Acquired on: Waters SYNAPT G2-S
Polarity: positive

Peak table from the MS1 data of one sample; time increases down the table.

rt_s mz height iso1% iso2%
62 289.116 4.3e3 - -
62 223.144 4.2e3 - -
62 305.090 3.6e3 - -
62 249.123 2.7e3 13 -
62 298.092 2.0e3 - -
62 179.118 1.3e3 - -
62 140.035 1.1e3 - -
62 128.107 9.1e2 - -
62 367.174 8.3e2 - -
62 314.066 7.8e2 32 -
62 248.914 7.5e2 - -
62 279.134 7.4e2 - -
62 267.622 6.3e2 - -
62 336.888 5.1e2 - -
62 313.052 4.8e2 - -
63 361.208 4.3e3 - -
63 146.061 4.2e3 - -
63 237.087 3.0e3 - -
63 340.064 2.3e3 - -
63 286.092 1.8e3 - -
63 402.144 1.6e3 - -
63 178.098 1.4e3 - -
63 260.022 1.4e3 - -
63 332.077 1.3e3 - -
63 220.919 1.2e3 - -
63 107.050 1.2e3 - -
63 229.032 1.2e3 - -
63 249.873 7.1e2 - -
63 262.941 6.6e2 - -
63 263.889 6.2e2 - -
63 163.123 5.2e2 - -
64 150.055 3.3e3 - -
64 134.027 2.3e3 - -
64 215.103 2.0e3 - -
64 267.096 1.9e3 - -
64 287.074 1.8e3 - -
64 317.161 1.4e3 - -
64 170.093 1.1e3 - -
64 257.058 7.3e2 - -
64 311.121 7.0e2 - -
